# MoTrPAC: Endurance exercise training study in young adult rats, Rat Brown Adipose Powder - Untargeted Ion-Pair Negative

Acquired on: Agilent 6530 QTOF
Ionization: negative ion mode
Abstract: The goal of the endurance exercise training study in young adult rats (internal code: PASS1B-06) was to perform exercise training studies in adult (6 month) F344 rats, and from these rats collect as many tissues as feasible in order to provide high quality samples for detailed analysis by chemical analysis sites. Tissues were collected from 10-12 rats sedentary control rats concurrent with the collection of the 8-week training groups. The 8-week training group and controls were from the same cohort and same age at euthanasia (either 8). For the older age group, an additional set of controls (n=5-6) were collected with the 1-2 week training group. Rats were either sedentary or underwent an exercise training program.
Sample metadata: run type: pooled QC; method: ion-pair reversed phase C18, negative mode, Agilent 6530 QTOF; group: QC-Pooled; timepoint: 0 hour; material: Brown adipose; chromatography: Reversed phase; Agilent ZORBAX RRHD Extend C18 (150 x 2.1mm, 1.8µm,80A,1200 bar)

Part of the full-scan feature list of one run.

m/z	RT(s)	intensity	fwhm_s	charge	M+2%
389.004	403	3.1e3	6	-	-
426.965	403	2.1e3	7	-	-
484.959	404	7.0e3	6	-	-
819.028	404	5.7e3	6	-	-
574.967	404	4.9e3	6	-	-
290.966	404	4.2e3	6	-	-
1007.006	404	3.6e3	4	-	-
1038.951	404	3.2e3	6	-	-
850.971	404	3.0e3	6	-	-
768.960	404	2.9e3	7	-	-
560.018	404	2.8e3	7	-	-
946.990	404	2.4e3	7	-	-
550.994	404	2.2e3	6	-	-
834.994	404	2.2e3	4	-	-
529.002	404	2.1e3	5	-	-
640.995	404	2.1e3	8	-	-
286.948	405	9.9e3	6	-	-
328.996	405	6.5e3	6	-	-
797.045	405	6.0e3	5	-	-
656.974	405	5.8e3	7	-	-
991.040	405	5.4e3	5	-	-
470.900	405	4.3e3	4	-	-
732.027	405	4.3e3	5	-	-
752.994	405	4.3e3	6	1	-
592.937	405	4.1e3	6	-	-
1185.036	405	3.9e3	4	-	-
650.957	405	3.6e3	5	-	-
437.056	405	3.5e3	8	-	-
1108.975	405	3.4e3	4	-	-
1179.018	405	3.4e3	4	-	-
1194.994	405	3.0e3	4	-	-
1013.023	405	3.0e3	4	-	-
672.942	405	2.8e3	7	-	-
1134.969	405	2.7e3	6	-	-
1110.991	405	2.6e3	5	-	-
926.021	405	2.4e3	5	-	-
813.010	405	2.4e3	5	-	-
570.281	405	2.3e3	4	-	-
301.052	405	2.2e3	26	-	-
744.971	405	2.2e3	8	-	-
866.937	405	2.1e3	7	-	-
468.902	405	2.1e3	4	-	-
570.954	406	1.0e4	5	1	41
918.992	406	8.9e3	6	-	-
746.978	406	8.4e3	6	1	-
634.992	406	8.0e3	5	-	-
268.977	406	7.7e3	8	-	-
1112.988	406	7.6e3	5	-	-
925.006	406	7.4e3	6	-	-
828.989	406	6.1e3	6	-	-
742.967	406	6.1e3	4	-	-
1075.038	406	5.3e3	4	-	-
400.938	406	4.9e3	5	-	-
940.974	406	4.9e3	6	1	-
1069.020	406	4.9e3	4	-	-
288.944	406	4.6e3	5	-	-
1016.968	406	4.6e3	5	1	-
666.059	406	4.5e3	5	-	-
464.926	406	4.4e3	5	-	-
1022.983	406	4.1e3	5	-	-
844.955	406	3.8e3	6	-	-
1119.002	406	3.8e3	6	-	-
250.974	406	3.5e3	5	-	-
494.045	406	3.4e3	5	-	-
822.972	406	3.2e3	4	-	-
1130.959	406	3.2e3	5	-	-
936.966	406	3.2e3	4	-	-
580.982	406	3.1e3	7	-	-
764.949	406	2.9e3	5	-	-
478.948	406	2.7e3	7	-	-
396.037	406	2.5e3	5	-	-
458.966	406	2.4e3	7	-	-
137.987	406	2.4e3	5	-	-
914.980	406	2.4e3	4	-	-
467.902	406	2.4e3	4	-	-
534.189	406	2.2e3	6	-	-
958.946	406	2.1e3	5	-	-
502.988	407	6.3e3	5	-	-
178.885	407	3.0e3	8	-	-
787.148	407	2.5e3	7	-	-
491.032	408	1.0e4	6	-	-
395.005	408	5.7e3	9	-	-
506.998	408	5.3e3	6	-	-
679.011	408	3.5e3	4	-	-
437.018	408	3.4e3	6	-	-
524.970	408	3.1e3	8	-	-
373.024	409	8.2e3	7	1	-
435.021	409	6.4e3	6	-	-
379.039	409	5.9e3	9	1	-
611.043	409	3.4e3	8	-	-
352.956	409	3.4e3	7	-	-
313.005	409	3.0e3	7	-	-
319.017	409	2.8e3	7	-	-
354.953	409	2.2e3	8	-	-
543.078	410	9.0e3	5	1	-
457.004	410	5.2e3	7	-	-
499.052	410	3.5e3	7	-	-
561.050	410	3.4e3	5	-	-
323.028	410	2.4e3	6	-	-
633.027	410	2.2e3	5	-	-
369.051	411	8.6e3	5	1	-
265.004	411	8.3e3	6	-	-
439.030	411	7.6e3	5	1	-
495.080	411	6.0e3	4	-	-
481.128	411	5.5e3	4	-	-
565.059	411	5.4e3	5	-	-
391.035	411	4.9e3	6	-	-
601.140	411	4.9e3	4	-	-
619.113	411	4.8e3	4	-	-
437.102	411	4.6e3	5	-	-
515.065	411	4.5e3	5	-	-
449.057	411	4.1e3	6	-	-
1024.042	411	3.6e3	5	-	-
434.349	411	3.6e3	5	-	-
393.076	411	3.2e3	7	-	-
220.978	411	2.9e3	15	-	-
549.094	411	2.8e3	5	-	-
583.033	411	2.8e3	5	-	-
458.997	411	2.5e3	6	-	-
387.060	412	1.0e4	6	-	-
185.043	412	8.5e3	6	-	-
311.073	412	7.4e3	5	-	-
557.113	412	6.0e3	5	-	-
445.047	412	4.7e3	6	-	-
188.018	412	4.2e3	6	-	-
513.087	412	3.9e3	5	-	-
521.032	412	2.5e3	8	-	-
471.040	412	2.4e3	6	-	-
511.048	412	2.2e3	5	-	-
283.060	412	2.2e3	5	-	-
284.989	412	2.1e3	5	-	-
857.205	412	2.1e3	4	-	-
218.982	413	6.6e3	8	-	-
115.921	413	5.2e3	7	-	-
425.035	413	5.0e3	5	-	-
426.079	413	4.9e3	8	-	-
189.041	413	4.6e3	6	-	-
100.934	413	4.2e3	7	-	-
743.123	413	3.2e3	7	1	-
427.014	413	2.7e3	6	-	-
143.913	413	2.6e3	4	-	-
267.046	413	2.3e3	6	-	-
467.022	413	2.2e3	4	-	-
302.981	413	2.2e3	5	-	-
132.924	414	8.4e3	6	-	-
300.985	414	3.4e3	10	-	-
346.058	414	3.2e3	6	-	-
486.043	414	3.0e3	5	-	-
480.025	414	2.5e3	4	-	-
385.026	414	2.4e3	11	-	-
489.056	415	5.3e3	5	-	-
382.051	415	4.0e3	16	-	-
549.022	415	3.9e3	5	-	-
450.036	415	3.2e3	4	-	-
325.989	415	2.8e3	5	-	-
532.033	415	2.8e3	4	-	-
543.006	415	2.1e3	4	-	-
248.021	416	1.1e4	5	-	-
250.996	416	9.5e3	7	-	-
467.074	416	8.1e3	6	1	-
324.008	416	6.8e3	7	-	-
79.958	416	6.8e3	7	-	-
263.989	416	6.0e3	4	-	-
368.031	416	5.1e3	5	-	-
321.087	416	4.7e3	7	-	-
544.032	416	4.5e3	4	-	-
437.027	416	4.2e3	4	-	-
534.251	416	3.7e3	4	-	-
335.043	416	3.4e3	5	-	-
513.016	416	3.4e3	14	-	-
488.010	416	3.3e3	7	-	-
106.981	416	3.2e3	6	-	-
285.978	416	2.7e3	6	-	-
440.003	416	2.2e3	5	-	-
235.039	416	2.1e3	6	-	-
319.952	416	2.1e3	6	-	-
479.968	416	2.1e3	8	-	-
338.032	417	9.3e3	7	-	-
533.051	417	8.4e3	6	-	-
406.010	417	7.1e3	6	-	-
555.034	417	7.0e3	6	1	29
281.960	417	4.9e3	6	-	-
330.024	417	4.1e3	7	-	-
412.030	417	3.2e3	5	-	-
423.985	417	3.1e3	6	-	-
399.976	417	2.7e3	17	-	-
324.087	417	2.7e3	11	-	-
571.001	417	2.6e3	6	-	-
426.022	417	2.6e3	22	-	-
363.962	417	2.1e3	6	-	-
390.108	417	2.1e3	6	-	-
733.060	418	1.1e4	6	1	-
755.042	418	9.1e3	6	1	20
455.146	418	8.1e3	5	-	-
777.025	418	3.6e3	6	-	-
577.015	418	3.5e3	8	-	-
485.981	418	3.5e3	8	-	-
477.128	418	3.5e3	5	-	-
739.081	418	3.0e3	5	-	-
283.956	418	2.9e3	6	-	-
409.992	418	2.8e3	13	-	-
442.013	418	2.5e3	7	-	-
433.982	418	2.0e3	5	-	-
372.047	419	7.5e3	7	-	-
310.102	419	6.5e3	6	-	-
667.083	419	4.3e3	7	-	-
403.976	419	4.1e3	8	-	-
386.090	419	2.6e3	5	-	-
560.021	419	2.4e3	11	-	-
677.136	419	2.4e3	5	-	-
689.064	419	2.4e3	9	-	-
460.134	419	2.1e3	6	-	-
110.986	420	6.9e3	7	-	-
304.983	420	3.7e3	8	-	-
701.113	420	3.5e3	6	-	-
521.986	420	3.5e3	7	-	-
392.105	420	3.0e3	6	-	-
394.029	420	2.9e3	9	-	-
536.958	420	2.6e3	9	-	-
422.097	420	2.5e3	5	-	-
308.930	420	2.3e3	8	-	-
160.062	420	2.0e3	4	-	-
372.960	421	5.5e3	10	1	-
296.974	421	5.2e3	8	-	-
780.177	421	4.6e3	7	1	-
491.994	421	2.1e3	10	-	-
140.084	422	8.3e3	5	-	-
290.958	422	6.5e3	10	-	-
318.049	422	4.0e3	6	-	-
356.087	422	3.1e3	4	-	-
342.063	422	2.8e3	6	-	-
373.083	422	2.7e3	5	-	-
378.070	422	2.5e3	5	-	-
390.932	422	2.5e3	15	-	-
343.032	422	2.0e3	7	-	-
283.999	423	7.9e3	5	1	-
269.051	423	5.7e3	5	-	-
266.076	423	5.2e3	6	-	-
364.045	423	3.8e3	5	-	-
454.962	423	3.7e3	11	-	-
288.058	423	3.6e3	7	-	-
446.047	423	3.1e3	5	-	-
382.013	423	2.9e3	11	-	-
378.980	423	2.5e3	6	-	-
369.154	423	2.4e3	6	-	-
379.093	423	2.3e3	6	-	-
206.055	423	2.2e3	5	-	-
282.042	423	2.2e3	7	-	-
472.933	423	2.1e3	11	-	-
291.077	424	5.2e3	6	1	-
474.963	424	2.6e3	7	1	-
247.088	424	2.3e3	6	-	-
305.025	425	6.7e3	9	-	-
516.956	425	4.8e3	10	-	-
434.952	425	3.8e3	10	-	-
715.129	425	3.6e3	5	-	-
392.966	425	3.5e3	53	-	-
318.976	425	2.8e3	15	-	-
360.071	425	2.6e3	9	-	-
99.926	426	3.2e3	13	-	-
514.984	426	2.7e3	8	-	-
382.986	426	2.4e3	6	-	-
507.973	426	2.2e3	13	-	-
436.951	426	2.1e3	13	-	-
364.963	426	2.1e3	5	-	-
398.982	427	7.3e3	11	-	-
498.985	427	6.9e3	10	-	-
474.969	427	4.9e3	13	-	-
358.948	427	4.8e3	10	-	-
440.962	427	4.1e3	10	-	-
243.029	427	3.9e3	5	-	-
334.979	427	3.3e3	17	-	-
522.968	427	3.0e3	6	-	-
282.958	427	3.0e3	13	-	-
482.983	427	2.9e3	13	-	-
438.990	427	2.8e3	8	-	-
425.973	427	2.6e3	11	-	-
546.988	427	2.3e3	7	-	-
429.015	427	2.3e3	7	-	-
604.975	427	2.2e3	7	-	-
540.971	427	2.1e3	9	-	-
442.972	427	2.1e3	10	-	-
511.017	427	2.0e3	7	-	-
340.996	428	1.1e4	10	-	-
505.002	428	1.0e4	8	-	-
463.013	428	6.8e3	11	-	-
387.027	428	6.4e3	10	-	-
480.985	428	6.3e3	10	-	-
276.942	428	4.6e3	12	-	-
400.981	428	4.0e3	12	-	-
580.988	428	4.0e3	9	-	-
587.006	428	3.9e3	8	-	-
347.013	428	3.3e3	9	-	-
598.960	428	3.2e3	12	-	-
456.996	428	3.1e3	13	-	-
556.972	428	3.0e3	6	-	-
223.021	428	2.6e3	8	-	-
680.962	428	2.2e3	7	-	-
622.974	428	2.1e3	9	-	-
545.016	428	2.1e3	5	-	-
494.930	428	2.1e3	8	-	-
143.992	429	4.5e3	10	-	-
119.948	429	4.3e3	11	-	-
538.998	429	2.1e3	10	-	-
993.129	430	6.2e3	4	-	-
856.097	430	3.2e3	10	1	-
766.084	430	2.7e3	10	-	-
698.077	431	9.9e3	9	1	42
774.095	431	8.9e3	7	-	-
204.974	431	8.2e3	6	-	-
125.018	431	5.2e3	6	-	-
746.108	431	4.2e3	9	-	-
1016.638	431	4.1e3	7	-	-
951.603	431	3.0e3	7	-	-
796.071	431	3.0e3	6	-	-
826.107	431	2.3e3	9	-	-
1013.132	432	6.3e3	7	2	-
963.151	432	4.7e3	9	-	-
655.995	432	2.9e3	10	-	-
955.616	432	2.4e3	7	-	-
673.595	432	2.4e3	8	-	-
657.990	432	2.4e3	4	-	-
408.011	433	3.5e3	6	-	-
576.030	434	8.6e3	9	1	46
782.060	434	8.2e3	10	1	-
319.044	434	7.6e3	12	-	-
982.151	434	6.8e3	8	1	-
831.115	434	4.4e3	7	1	-
820.090	434	3.5e3	9	1	-
943.621	434	2.2e3	6	2	-
1015.637	435	9.0e3	9	2	-
1012.629	435	8.2e3	7	1	-
638.023	435	7.2e3	10	-	-
859.136	435	6.0e3	5	1	38
673.093	435	4.8e3	8	-	-
603.049	435	4.2e3	8	-	-
559.027	435	3.6e3	9	-	-
962.595	435	3.6e3	7	-	-
681.075	435	3.3e3	8	2	-
1023.621	435	3.1e3	7	2	-
367.129	435	2.9e3	6	-	-
718.019	435	2.1e3	8	-	-
965.603	435	2.1e3	7	2	-
922.131	436	5.2e3	7	1	24
726.041	436	4.9e3	10	1	-
955.115	436	4.5e3	9	-	-
787.115	436	3.2e3	9	-	-
551.044	436	2.6e3	7	-	-
1065.123	436	2.5e3	8	1	-
881.118	436	2.5e3	5	-	-
1026.627	436	2.5e3	3	1	-
804.044	436	2.4e3	10	-	-
778.041	436	2.4e3	7	-	-
800.024	436	2.1e3	10	-	-
798.028	436	2.0e3	5	-	-
802.033	437	4.2e3	10	-	-
281.005	437	2.7e3	3	-	-
842.071	437	2.3e3	9	-	-
278.031	437	2.1e3	6	-	-
417.011	438	2.1e3	8	-	-
1023.099	439	4.6e3	4	-	-
1029.118	439	2.8e3	5	-	-
1127.088	439	2.2e3	10	-	-
667.079	440	8.1e3	6	1	-
385.040	440	7.9e3	6	-	-
429.007	440	4.5e3	9	-	-
582.074	440	3.8e3	8	-	-
968.148	440	3.6e3	5	-	-
990.130	440	2.9e3	5	-	-
765.051	440	2.8e3	7	-	-
1023.163	440	2.3e3	5	-	-
519.987	440	2.1e3	11	-	-
344.026	441	9.4e3	8	-	-
502.015	441	6.5e3	9	1	-
219.978	441	6.3e3	15	-	-
420.017	441	6.0e3	9	-	-
480.033	441	4.2e3	8	-	-
343.998	441	3.2e3	14	-	-
301.982	441	2.7e3	36	-	-
1045.149	441	2.2e3	8	-	-
385.107	441	2.2e3	4	-	-
494.058	441	2.2e3	7	-	-
421.970	442	9.8e3	8	-	-
426.029	442	9.7e3	9	-	-
322.114	442	9.6e3	5	-	-
508.032	442	4.5e3	10	1	-
523.999	442	3.9e3	5	-	-
437.985	442	3.3e3	9	-	-
604.053	442	2.8e3	8	-	-
442.000	442	2.8e3	8	-	-
380.002	442	2.7e3	8	-	-
461.961	442	2.4e3	6	-	-
319.955	442	2.3e3	7	-	-
356.995	442	2.1e3	11	-	-
382.013	443	2.8e3	31	-	-
676.118	443	2.8e3	5	-	-
475.972	443	2.3e3	14	-	-
604.972	443	2.1e3	16	-	-
399.986	443	2.1e3	14	-	-
480.986	444	7.4e3	8	-	-
